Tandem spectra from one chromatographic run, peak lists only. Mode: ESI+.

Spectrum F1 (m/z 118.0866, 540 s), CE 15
strong (>30%): 102.7413 109.4826 118.0902

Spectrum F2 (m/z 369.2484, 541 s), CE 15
strong (>30%): 266.9997 268.2636 369.2477
medium (5-30%): 113.1106 137.0644 241.1565 258.1784 269.2702 272.1078 324.3308

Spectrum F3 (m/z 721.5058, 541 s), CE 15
strong (>30%): 339.1258 372.2249 408.2141 678.6463 689.3320 709.0026 712.2935 715.3526 721.5053 721.5142

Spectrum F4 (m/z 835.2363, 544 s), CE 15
strong (>30%): 221.0840 222.0839 266.9989 281.0508 355.0697 356.0681 357.0641 596.6208
medium (5-30%): 207.0309 282.0550

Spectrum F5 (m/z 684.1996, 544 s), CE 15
strong (>30%): 281.0493 341.0156 355.0712 429.0869
medium (5-30%): 147.0667 207.0324 221.0853 266.9988 342.0141 342.0221

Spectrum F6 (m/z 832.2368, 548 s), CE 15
strong (>30%): 221.0839 281.0503 355.0688
medium (5-30%): 147.0655 207.0319 266.9982 282.0511 341.0162 356.0706 357.0670

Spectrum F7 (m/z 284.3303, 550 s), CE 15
strong (>30%): 284.3295
medium (5-30%): 100.0771 149.1063 178.9635 190.1414 199.9185 230.9030 250.9678 266.9962 267.0050

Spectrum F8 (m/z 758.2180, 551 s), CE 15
strong (>30%): 221.0843 281.0513 341.0167
medium (5-30%): 147.0666 207.0320 282.0507 355.0687 415.0345 429.0870 503.1048

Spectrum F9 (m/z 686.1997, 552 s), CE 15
strong (>30%): 147.0703 207.0303 222.0854 341.0114 341.0179 342.0165 343.0125 429.0879 430.0905 431.0855

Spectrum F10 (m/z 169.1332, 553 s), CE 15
strong (>30%): 110.0969 111.0902 124.0884 128.0630 129.0686 141.0691 152.1450 153.1359 169.1302

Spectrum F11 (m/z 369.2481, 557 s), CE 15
strong (>30%): 268.2624 369.2522
medium (5-30%): 241.1556 252.9457 266.9991 269.2694 289.1791 325.3308 326.9690 327.9143

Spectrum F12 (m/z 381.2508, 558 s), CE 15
strong (>30%): 131.0488 134.9619 136.0607 185.1077 191.0405 213.1113 307.1710 324.9883 364.2989 365.2585

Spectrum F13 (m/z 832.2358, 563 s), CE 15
strong (>30%): 221.0836 281.0504 341.0169 355.0689 356.0686
medium (5-30%): 147.0661 207.0331 267.0002 357.0671 832.2395

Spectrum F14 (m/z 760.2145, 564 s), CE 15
strong (>30%): 147.0658 221.0842 281.0502 282.0507 283.0485 341.0186 342.0164
medium (5-30%): 207.0325 281.0564 760.2126

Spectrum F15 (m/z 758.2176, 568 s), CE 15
strong (>30%): 147.0659 221.0845 281.0511 282.0511 341.0176
medium (5-30%): 207.0329 326.9646 415.0357 429.0874 503.1054

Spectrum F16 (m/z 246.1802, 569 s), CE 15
strong (>30%): 100.0737 107.0871 117.1032 136.0595 169.0177
medium (5-30%): 117.0997 131.0625 171.0894 187.0722 207.0320

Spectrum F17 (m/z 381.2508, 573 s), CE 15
strong (>30%): 119.0327 130.0862 136.0589 148.0706 171.1027 221.1083 227.1425 238.1946 271.1535 313.2180

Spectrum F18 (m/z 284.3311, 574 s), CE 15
strong (>30%): 284.3325
medium (5-30%): 123.0537 123.0781 133.1021 178.9638 181.1012 242.9259 265.1613 266.9973 268.2976

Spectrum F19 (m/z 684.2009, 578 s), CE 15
strong (>30%): 207.0307 221.0834 341.0176 355.0696 429.0863
medium (5-30%): 147.0666 266.9987 281.0505 342.0158 430.0852

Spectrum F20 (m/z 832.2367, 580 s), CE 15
strong (>30%): 221.0845 266.9984 281.0504 355.0685
medium (5-30%): 147.0658 207.0323 282.0544 341.0169 356.0697 357.0661

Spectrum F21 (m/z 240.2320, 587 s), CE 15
strong (>30%): 108.0639 111.0827 126.0560 133.0417 134.0797 144.0575 144.0819 145.0771 168.1069 169.0959

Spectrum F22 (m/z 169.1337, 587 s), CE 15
strong (>30%): 109.0782 110.0975 113.1041 120.0812 128.0635
medium (5-30%): 107.0716 124.0884

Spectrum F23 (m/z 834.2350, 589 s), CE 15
strong (>30%): 147.0659 207.0324 221.0838 281.0511 282.0502 355.0695 356.0701 357.0657
medium (5-30%): 266.9990 341.0184

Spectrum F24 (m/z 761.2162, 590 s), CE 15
strong (>30%): 221.0842 281.0511 282.0517 283.0508 341.0186
medium (5-30%): 147.0658 284.0501 342.0200 343.0140 761.2233

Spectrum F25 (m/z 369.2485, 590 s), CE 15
strong (>30%): 241.1553 268.2633 324.3306 369.2465
medium (5-30%): 128.1089 136.0611 152.0830 170.1533 196.0986 213.1198

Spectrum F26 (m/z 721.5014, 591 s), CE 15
strong (>30%): 586.2541 626.1792 636.2986 650.8541 680.3210 693.3252 699.4272 701.3417 703.0044 713.6088

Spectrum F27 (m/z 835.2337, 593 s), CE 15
strong (>30%): 281.0500 283.0486 342.0199 355.0687 356.0692 357.0652 835.2379
medium (5-30%): 221.0836 222.0843 357.0725

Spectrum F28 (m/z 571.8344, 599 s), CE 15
strong (>30%): 184.0700 399.2854 504.5049 529.3105 549.7579 549.8011 566.3685 571.8399
medium (5-30%): 129.1030 245.0945

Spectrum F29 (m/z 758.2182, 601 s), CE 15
strong (>30%): 281.0512 341.0168
medium (5-30%): 147.0659 221.0844 282.0507 326.9652 342.0184 355.0689 415.0364 503.1040

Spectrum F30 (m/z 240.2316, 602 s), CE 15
strong (>30%): 112.0755 160.1091 164.1256 194.0894 200.1143 207.1462 209.0836 212.0904 214.0979 240.2344

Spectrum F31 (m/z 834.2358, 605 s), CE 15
strong (>30%): 221.0848 266.9990 281.0497 282.0510 283.0476 355.0681 356.0694 357.0667
medium (5-30%): 147.0659 834.2338

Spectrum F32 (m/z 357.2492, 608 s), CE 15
strong (>30%): 357.2477
medium (5-30%): 151.1249 168.0897 179.1166 229.1513 229.1583 268.2970 279.8631 291.1942 324.9886

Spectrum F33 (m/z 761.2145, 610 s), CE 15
strong (>30%): 147.0660 281.0511 282.0534 283.0525
medium (5-30%): 221.0854 223.0802 283.0433 284.0472 341.0142 761.2122

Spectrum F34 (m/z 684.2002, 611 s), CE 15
strong (>30%): 207.0322 221.0853 266.9988 341.0172 342.0155 355.0691 429.0859
medium (5-30%): 147.0653 430.0872 684.2017

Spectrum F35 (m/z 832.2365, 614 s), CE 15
strong (>30%): 221.0843 266.9982 281.0503 355.0690 356.0700
medium (5-30%): 147.0655 207.0327 282.0519 341.0168 357.0656

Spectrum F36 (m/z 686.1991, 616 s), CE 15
strong (>30%): 147.0644 207.0304 221.0810 281.0520 341.0168 342.0120 343.0172 430.0883
medium (5-30%): 222.0835 431.0824

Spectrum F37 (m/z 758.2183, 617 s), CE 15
strong (>30%): 221.0840 281.0497 341.0168
medium (5-30%): 147.0656 207.0336 267.0009 282.0508 326.9645 429.0865 503.1049

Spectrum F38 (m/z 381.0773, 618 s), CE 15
strong (>30%): 136.0595 162.0744 162.1041 166.9374 240.2319 252.0762 302.0453
medium (5-30%): 280.2295 282.9397 319.2341

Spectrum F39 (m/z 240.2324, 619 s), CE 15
strong (>30%): 107.0590 133.0405 139.9545 141.0110 145.1035 152.1100 168.0757 170.9798 194.1873 240.2309

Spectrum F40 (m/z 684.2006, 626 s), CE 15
strong (>30%): 207.0327 221.0827 266.9984 341.0173 355.0690 429.0862
medium (5-30%): 147.0642 281.0507 342.0144 430.0879

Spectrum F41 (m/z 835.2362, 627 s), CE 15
strong (>30%): 147.0646 208.0319 221.0841 281.0459 281.0529 283.0490 355.0689 356.0710 357.0671 358.0672

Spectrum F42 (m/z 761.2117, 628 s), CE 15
strong (>30%): 147.0664 281.0490 282.0521 283.0495 341.0155 342.0165
medium (5-30%): 207.0323 221.0849 343.0126 344.0192

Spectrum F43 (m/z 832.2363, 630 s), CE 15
strong (>30%): 221.0825 266.9986 281.0508 341.0182 355.0682 356.0685
medium (5-30%): 147.0655 207.0330 221.0877 282.0510

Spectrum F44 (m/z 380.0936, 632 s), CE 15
strong (>30%): 119.0636 141.0681 147.0660 170.0983 173.0753 240.2363 310.1007 339.1859 342.0158 374.4524

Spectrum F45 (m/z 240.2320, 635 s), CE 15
strong (>30%): 140.0501 240.2345
medium (5-30%): 106.9897 107.0705 121.0783 160.1157 169.0507 193.1046 199.0492 211.1800

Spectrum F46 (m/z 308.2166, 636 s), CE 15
strong (>30%): 130.0510 262.1810
medium (5-30%): 119.0863 142.0310 144.0126 148.1160 152.0714 206.1169 209.1306 250.9678

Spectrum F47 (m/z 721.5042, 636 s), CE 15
strong (>30%): 112.0418 266.9943 269.2017 368.7540 635.0546 654.0969 655.3110 700.7626 711.9852 719.3917

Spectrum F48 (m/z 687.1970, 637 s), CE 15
strong (>30%): 149.0637 209.0312 223.0814 281.0489 282.0479 341.0182 342.0114 355.0682 357.0685 431.0879

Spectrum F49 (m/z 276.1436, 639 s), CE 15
strong (>30%): 201.0463
medium (5-30%): 144.1019 171.0343 173.0508 183.0368 183.1485 202.0506 206.1514
weak (<5%): 128.0625 133.0202

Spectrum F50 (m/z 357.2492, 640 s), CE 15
strong (>30%): 142.0875 229.1548 268.2991 357.2468
medium (5-30%): 119.0870 125.0750 151.1240 179.1151 324.9826 326.9708

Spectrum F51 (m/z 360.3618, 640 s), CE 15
strong (>30%): 268.2979 360.3594
medium (5-30%): 109.1036 169.1302 246.2224 251.1070 268.3036 269.3078 270.1043 318.1680

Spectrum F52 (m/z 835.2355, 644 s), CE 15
strong (>30%): 207.0336 221.0840 223.0809 266.9977 281.0507 282.0517 283.0476 355.0706 356.0701 357.0660

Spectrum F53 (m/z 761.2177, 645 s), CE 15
strong (>30%): 147.0660 207.0344 281.0534 282.0492 283.0484 343.0172 761.2229
medium (5-30%): 209.0310 221.0837 328.9621

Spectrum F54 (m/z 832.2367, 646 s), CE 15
strong (>30%): 221.0834 266.9975 281.0471 281.0533 341.0166 355.0688 356.0697
medium (5-30%): 207.0325 282.0517 357.0663

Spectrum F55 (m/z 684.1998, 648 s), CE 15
strong (>30%): 207.0322 221.0843 266.9988 341.0164 342.0176 429.0862
medium (5-30%): 147.0661 281.0511 355.0667 430.0890

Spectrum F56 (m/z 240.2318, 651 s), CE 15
strong (>30%): 107.0621 126.0910 127.0511 138.0560 196.9574 221.1610 240.2311
medium (5-30%): 117.0715 139.0849 192.9998

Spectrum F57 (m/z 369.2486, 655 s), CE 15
strong (>30%): 241.1545 268.2640 369.2490
medium (5-30%): 242.1587 269.2669
weak (<5%): 128.1063 196.0950 206.0413 250.9712 266.9976

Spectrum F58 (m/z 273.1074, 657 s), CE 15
strong (>30%): 100.0770 107.0463 112.0374 129.0677 130.0492 144.0813 147.0886 150.0557 164.0455 230.1353

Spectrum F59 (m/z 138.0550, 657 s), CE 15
strong (>30%): 120.0389

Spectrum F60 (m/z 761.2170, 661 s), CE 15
strong (>30%): 147.0652 207.0320 221.0825 281.0509 282.0551 283.0503 341.0204
medium (5-30%): 343.0153 344.0169 505.1017

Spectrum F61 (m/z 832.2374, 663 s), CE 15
strong (>30%): 221.0842 266.9982 281.0504 355.0684
medium (5-30%): 147.0660 207.0322 222.0854 282.0506 341.0161 356.0690

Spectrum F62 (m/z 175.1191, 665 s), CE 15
strong (>30%): 109.0322 115.0908 118.0652 122.0800 130.0638 130.0965 134.1178 147.0927 149.0724 158.0976

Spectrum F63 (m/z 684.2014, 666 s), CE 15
strong (>30%): 207.0324 221.0855 266.9997 341.0168 342.0171 355.0682 429.0865
medium (5-30%): 281.0508 430.0890 431.0879

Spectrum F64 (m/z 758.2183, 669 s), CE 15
strong (>30%): 147.0658 221.0840 281.0504 341.0166
medium (5-30%): 207.0326 267.0001 282.0517 283.0476 355.0681 429.0875

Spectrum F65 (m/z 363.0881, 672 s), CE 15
strong (>30%): 146.0643
medium (5-30%): 128.0406
weak (<5%): 102.0454 145.0610 145.0682

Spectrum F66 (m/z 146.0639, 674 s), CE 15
strong (>30%): 101.0466 122.0796 128.0419 128.0626
medium (5-30%): 115.0518 119.0607 128.0352

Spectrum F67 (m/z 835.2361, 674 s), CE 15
strong (>30%): 207.0341 221.0838 266.9988 281.0511 282.0495 283.0487 341.0179 355.0676 356.0708 357.0674

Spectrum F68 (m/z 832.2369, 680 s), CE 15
strong (>30%): 221.0845 266.9995 281.0506 355.0688
medium (5-30%): 147.0664 207.0324 326.9642 341.0177 356.0671 357.0639

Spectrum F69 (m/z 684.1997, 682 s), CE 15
strong (>30%): 207.0322 221.0842 266.9965 281.0515 341.0100 341.0197 342.0188 355.0678 429.0900
medium (5-30%): 147.0669

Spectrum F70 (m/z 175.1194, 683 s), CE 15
strong (>30%): 100.1141 103.9571 116.0726 120.9810 133.0644 140.9425 155.0675 158.0913 162.0574 162.0936

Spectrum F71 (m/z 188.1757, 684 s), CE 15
strong (>30%): 100.0764
medium (5-30%): 105.9794 126.1261 130.0838 133.1652 142.9031 143.1169 173.1005
weak (<5%): 129.8314 136.0641

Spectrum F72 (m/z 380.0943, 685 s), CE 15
strong (>30%): 101.0961 212.1077 212.1689 239.9816 240.2244 250.1361 328.1321 352.3606 358.3715 380.0924

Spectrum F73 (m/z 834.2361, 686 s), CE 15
strong (>30%): 221.0842 281.0515 282.0518 283.0498 355.0680 356.0707 357.0671
medium (5-30%): 266.9994 341.0154 343.0138

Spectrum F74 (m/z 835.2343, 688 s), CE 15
strong (>30%): 207.0314 221.0844 267.9973 281.0511 282.0514 342.0156 355.0690 356.0651 357.0621 357.0700

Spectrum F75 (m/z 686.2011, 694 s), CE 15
strong (>30%): 149.0651 207.0309 221.0831 266.9980 341.0176 342.0158 343.0123 343.0208 430.0830
medium (5-30%): 281.0473

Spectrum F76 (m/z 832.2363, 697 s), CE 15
strong (>30%): 221.0832 266.9987 281.0504 355.0688 356.0696
medium (5-30%): 147.0660 207.0315 222.0849 282.0513 341.0170

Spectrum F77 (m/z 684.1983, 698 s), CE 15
strong (>30%): 207.0308 221.0822 341.0160 342.0175 355.0677 429.0879
medium (5-30%): 147.0654 266.9986 343.0162 430.0895

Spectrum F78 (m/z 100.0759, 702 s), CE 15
strong (>30%): 100.0761

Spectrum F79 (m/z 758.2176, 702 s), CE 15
strong (>30%): 281.0504 341.0173
medium (5-30%): 147.0662 207.0312 221.0849 282.0521 326.9651 355.0682 415.0335 503.1057

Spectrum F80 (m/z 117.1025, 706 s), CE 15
strong (>30%): 106.7409

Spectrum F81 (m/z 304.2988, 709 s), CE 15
strong (>30%): 212.2359 304.2975
medium (5-30%): 112.1121 199.1507 206.1182 207.9459 212.9078 250.1166 262.1824 272.1618

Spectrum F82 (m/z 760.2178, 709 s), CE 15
strong (>30%): 221.0841 281.0504 282.0511 283.0487 341.0181
medium (5-30%): 147.0661 207.0343 342.0129 343.0117 760.2134

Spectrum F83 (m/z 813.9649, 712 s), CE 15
strong (>30%): 128.0847 244.0941 570.8182 633.0017 634.3823 681.9203 686.1602 720.5826 736.3512 783.9079

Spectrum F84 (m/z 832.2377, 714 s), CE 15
strong (>30%): 221.0842 266.9984 281.0504 341.0166 355.0686 356.0688
medium (5-30%): 207.0324 222.0850 326.9651 357.0656

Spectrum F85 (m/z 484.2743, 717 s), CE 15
strong (>30%): 484.2743
medium (5-30%): 240.1716 351.2389 352.2391 369.2515
weak (<5%): 128.1071 241.1555 369.2442 370.2523 411.2301

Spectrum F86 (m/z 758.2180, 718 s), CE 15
strong (>30%): 221.0836 281.0506 341.0157
medium (5-30%): 207.0311 266.9988 282.0514 283.0497 326.9649 355.0685 415.0343

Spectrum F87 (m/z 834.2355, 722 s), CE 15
strong (>30%): 221.0821 267.0001 267.9991 281.0520 282.0519 341.0169 355.0691 356.0704 357.0677
medium (5-30%): 281.0453

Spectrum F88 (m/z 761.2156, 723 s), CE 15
strong (>30%): 147.0646 207.0349 221.0851 281.0468 281.0525 282.0513 283.0518 328.9612 341.0190 342.0131

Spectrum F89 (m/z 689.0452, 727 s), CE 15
strong (>30%): 115.0868 138.0565 343.0150 387.2263 403.9785 606.3113 617.3457 654.1113 682.9743 685.8725

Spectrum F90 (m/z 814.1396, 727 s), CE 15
strong (>30%): 129.1015 551.2650 643.5472 708.9837 740.0208 770.1724 777.0496 785.5298 797.5846 807.5591

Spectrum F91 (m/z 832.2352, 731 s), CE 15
strong (>30%): 221.0844 281.0520 355.0693 356.0708
medium (5-30%): 147.0656 266.9991 282.0533 326.9643 341.0153 357.0662

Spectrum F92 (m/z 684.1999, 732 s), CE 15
strong (>30%): 221.0857 341.0170 355.0699 429.0868
medium (5-30%): 147.0656 207.0300 267.0001 281.0473 342.0183 400.9819

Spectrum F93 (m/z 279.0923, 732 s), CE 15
strong (>30%): 201.0459 279.0921
medium (5-30%): 129.0723 171.0353 173.0479 173.0524 183.0365 202.0457 202.0535
weak (<5%): 170.0309

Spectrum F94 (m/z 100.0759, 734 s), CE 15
strong (>30%): 100.1578 100.2871 100.5678

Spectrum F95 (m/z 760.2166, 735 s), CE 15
strong (>30%): 221.0838 281.0496 282.0521 283.0498 341.0190 342.0177
medium (5-30%): 147.0640 147.0686 207.0313 760.2160

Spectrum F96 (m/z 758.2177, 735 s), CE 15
strong (>30%): 147.0658 221.0843 281.0501 341.0155
medium (5-30%): 207.0331 282.0519 326.9662 355.0701 429.0865 758.2192

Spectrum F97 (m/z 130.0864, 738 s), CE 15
strong (>30%): 123.4768 130.0891
medium (5-30%): 112.0741

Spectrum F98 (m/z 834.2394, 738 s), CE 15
strong (>30%): 207.0327 266.9980 281.0519 282.0497 341.0154 342.0190 355.0691 356.0667 356.0734 357.0692

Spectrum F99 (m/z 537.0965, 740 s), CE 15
strong (>30%): 136.0619 136.0652 401.2654
medium (5-30%): 231.0444 277.7289 281.0509 416.0298 437.1542 476.2855 476.7881

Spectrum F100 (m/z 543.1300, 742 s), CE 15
strong (>30%): 543.1299
weak (<5%): 110.8558 161.9817 178.1014 186.1092 186.1236 318.3724 473.4779 496.8767 537.2994

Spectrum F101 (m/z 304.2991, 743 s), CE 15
strong (>30%): 212.2361 304.2981
medium (5-30%): 176.9989 213.2360 213.2430 248.1517 250.0214 257.1670 262.1807 290.1767

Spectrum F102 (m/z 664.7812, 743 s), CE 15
strong (>30%): 147.0911 636.2704
medium (5-30%): 148.0950 359.0976 383.1443 456.7230 495.2699 496.2700 635.7706 636.7761

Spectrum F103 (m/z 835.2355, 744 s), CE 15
strong (>30%): 221.0833 281.0500 283.0476 355.0695 356.0670 357.0674
medium (5-30%): 147.0659 207.0305 268.9991 835.2332

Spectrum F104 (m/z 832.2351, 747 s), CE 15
strong (>30%): 221.0833 281.0508 355.0685
medium (5-30%): 147.0661 207.0316 266.9988 282.0510 341.0172 356.0692 357.0660

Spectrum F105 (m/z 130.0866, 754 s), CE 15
strong (>30%): 109.8662 110.0062 112.0775 112.1042 115.9665 122.8895 127.0020 127.1441 130.0861

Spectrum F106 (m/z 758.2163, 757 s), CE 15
strong (>30%): 281.0505 341.0172
medium (5-30%): 147.0656 207.0329 221.0840 266.9982 282.0511 342.0167 355.0696 415.0352

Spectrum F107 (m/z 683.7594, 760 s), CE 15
strong (>30%): 207.0315 221.0830 266.9966 281.0510 341.0151 355.0670 429.0827
medium (5-30%): 147.0666 343.0131 429.0949

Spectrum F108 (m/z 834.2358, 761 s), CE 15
strong (>30%): 221.0846 267.0015 281.0503 355.0702 356.0681 357.0675
medium (5-30%): 147.0657 267.9997 282.0505 834.2407

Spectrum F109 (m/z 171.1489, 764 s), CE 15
strong (>30%): 100.0767 153.8642
medium (5-30%): 101.0775 115.0876 128.0650 138.9517 141.0683 155.8318 155.8616 171.1514

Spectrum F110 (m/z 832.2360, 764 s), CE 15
strong (>30%): 221.0842 266.9990 281.0502 355.0682
medium (5-30%): 147.0656 207.0316 326.9648 341.0148 356.0690 357.0659

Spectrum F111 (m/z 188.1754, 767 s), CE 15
strong (>30%): 100.0763 103.8517 130.0886 168.8631
medium (5-30%): 118.0049 123.0426 144.1390 147.1695 168.1425 185.1989

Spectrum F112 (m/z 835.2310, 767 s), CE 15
strong (>30%): 221.0833 222.0852 266.9958 281.0492 283.0469 343.0132 355.0675 356.0652 357.0653
medium (5-30%): 282.0474

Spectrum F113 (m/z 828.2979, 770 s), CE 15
strong (>30%): 120.0816 136.0763 221.0855 281.0486 281.0569 341.0137 355.0710 629.3667 758.6658 790.2032

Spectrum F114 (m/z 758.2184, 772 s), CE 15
strong (>30%): 147.0654 281.0500 341.0186
medium (5-30%): 207.0317 221.0836 282.0553 326.9648 415.0346 429.0860 503.1083

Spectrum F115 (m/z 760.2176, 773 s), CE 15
strong (>30%): 147.0666 207.0334 281.0502 282.0514 283.0473 341.0182
medium (5-30%): 342.0198 343.0157 355.0709 760.2179

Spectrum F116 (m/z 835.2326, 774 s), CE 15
strong (>30%): 147.0664 221.0845 266.9991 281.0492 282.0495 283.0463 283.0528 355.0692 356.0648 357.0672

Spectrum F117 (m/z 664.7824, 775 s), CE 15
strong (>30%): 147.0919
medium (5-30%): 148.0951 359.0999 456.7227 635.7661 636.2703
weak (<5%): 360.1035 457.2283 636.7640 636.7759

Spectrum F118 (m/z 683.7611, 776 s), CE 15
strong (>30%): 221.0846 266.9973 341.0175 429.0903
medium (5-30%): 147.0652 207.0324 281.0524 342.0169 355.0736 430.0844

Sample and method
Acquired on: Waters SYNAPT G2-S
